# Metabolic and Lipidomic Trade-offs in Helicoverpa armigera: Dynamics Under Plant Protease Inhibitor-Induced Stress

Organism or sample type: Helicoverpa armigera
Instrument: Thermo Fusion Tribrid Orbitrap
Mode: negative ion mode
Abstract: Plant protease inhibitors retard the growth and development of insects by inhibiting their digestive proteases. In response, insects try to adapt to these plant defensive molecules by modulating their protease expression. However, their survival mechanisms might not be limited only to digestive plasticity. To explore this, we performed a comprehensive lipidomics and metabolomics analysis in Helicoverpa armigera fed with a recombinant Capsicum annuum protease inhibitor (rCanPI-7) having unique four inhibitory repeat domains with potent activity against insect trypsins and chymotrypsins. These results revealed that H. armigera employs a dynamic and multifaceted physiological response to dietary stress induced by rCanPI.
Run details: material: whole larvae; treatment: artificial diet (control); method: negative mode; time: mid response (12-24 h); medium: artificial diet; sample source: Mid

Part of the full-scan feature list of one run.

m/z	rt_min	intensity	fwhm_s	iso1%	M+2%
819.5365	11.50	1.8e4	14	-	-
602.4943	11.50	1.7e4	14	60	-
676.5231	11.50	1.4e4	14	-	-
590.4938	11.50	1.3e4	7	-	-
844.5776	11.50	1.3e4	16	-	-
660.5367	11.50	1.1e4	9	-	-
927.5686	11.50	1.1e4	20	-	-
856.5370	11.50	1.1e4	11	-	-
784.5991	11.50	9.3e3	9	-	-
614.4939	11.53	7.9e4	18	42	30
790.6052	11.53	6.4e4	16	-	-
763.5533	11.53	4.4e4	20	53	-
699.5475	11.53	3.6e4	16	35	-
910.5594	11.53	2.4e4	18	-	-
731.5649	11.53	1.6e4	20	-	-
644.5489	11.53	1.5e4	20	-	-
762.5684	11.53	1.3e4	14	-	-
714.5603	11.53	1.3e4	9	-	-
777.5938	11.53	1.2e4	12	-	-
411.3852	11.56	4.7e4	20	21	-
736.5711	11.59	2.9e4	16	-	-
748.5931	11.59	1.7e4	14	-	-
774.5447	11.59	1.6e4	32	-	-
776.5918	11.62	9.3e4	14	-	-
533.4592	11.62	5.1e4	12	35	-
730.5599	11.62	4.2e4	16	-	-
605.4801	11.62	2.8e4	18	-	-
806.5469	11.62	1.4e4	23	-	-
869.4922	11.62	1.1e4	14	-	-
339.2011	11.62	1.0e4	36	-	-
836.5437	11.65	8.3e4	16	59	-
742.4918	11.65	5.8e4	18	54	-
742.6052	11.65	4.0e4	18	-	-
826.5048	11.65	2.7e4	14	54	-
661.5059	11.65	2.4e4	11	68	-
765.5506	11.65	1.6e4	32	-	-
742.4700	11.65	1.4e4	23	-	-
641.5123	11.65	1.2e4	18	-	-
810.5670	11.65	1.1e4	16	-	-
743.5817	11.68	5.8e4	9	-	-
717.5561	11.68	5.6e4	20	41	-
607.5322	11.68	4.1e4	21	-	-
862.5192	11.68	3.4e4	11	52	-
815.5648	11.68	2.4e4	18	-	-
1182.7101	11.68	1.8e4	52	-	-
606.4846	11.68	1.8e4	11	-	-
872.5012	11.68	1.7e4	20	-	-
651.4777	11.68	1.4e4	7	-	-
736.5907	11.68	1.3e4	11	-	-
780.5195	11.68	1.2e4	9	-	-
475.4169	11.68	9.3e3	11	-	-
946.5033	11.71	6.6e4	14	43	-
800.5018	11.71	6.1e4	16	51	-
667.4630	11.71	5.4e4	9	37	-
909.5576	11.71	4.5e4	20	-	-
952.5521	11.71	2.5e4	14	55	-
882.5926	11.71	2.3e4	14	50	-
1014.4922	11.71	1.8e4	9	-	-
868.4890	11.71	1.7e4	16	-	-
894.4903	11.71	1.3e4	13	-	-
977.5471	11.71	1.3e4	20	-	-
858.5883	11.71	1.1e4	18	-	-
574.4991	11.74	4.1e4	11	36	29
798.5296	11.74	3.8e4	13	53	-
764.6038	11.74	3.4e4	12	28	-
827.5918	11.74	3.0e4	11	-	-
714.5459	11.74	2.8e4	12	-	-
812.5801	11.74	2.5e4	20	60	-
861.5940	11.74	2.2e4	11	39	-
794.5726	11.74	1.7e4	11	64	-
904.5304	11.74	1.6e4	16	-	-
650.5379	11.74	1.5e4	20	-	-
891.5978	11.74	1.0e4	9	-	-
614.5383	11.77	5.5e4	12	46	-
691.3030	11.77	3.7e4	11	46	-
616.5094	11.77	3.6e4	14	-	-
804.5120	11.77	1.3e4	12	-	-
804.5351	11.80	8.2e4	16	56	18
798.6137	11.80	3.4e4	12	57	-
1008.5403	11.80	3.1e4	12	-	-
846.5485	11.80	3.0e4	12	62	-
786.6114	11.80	2.6e4	12	39	-
316.9483	11.80	1.0e4	9	-	-
732.5755	11.83	3.2e4	23	40	-
694.5263	11.83	2.9e4	12	63	-
862.5371	11.83	2.9e4	9	-	-
201.1443	11.83	2.4e4	16	-	-
201.1472	11.83	1.4e4	16	-	-
768.5190	11.83	1.2e4	21	-	-
201.3945	11.83	1.0e4	16	-	-
713.5621	11.86	6.6e4	14	46	-
804.6227	11.86	6.3e4	16	-	-
885.5973	11.86	5.9e4	14	50	-
775.6425	11.86	5.3e4	14	53	-
775.5470	11.86	3.3e4	7	-	-
873.5958	11.86	3.1e4	14	49	-
979.5622	11.86	2.8e4	12	48	-
1159.7221	11.86	2.1e4	48	81	-
676.5154	11.86	1.9e4	14	-	-
701.5155	11.86	1.8e4	25	-	-
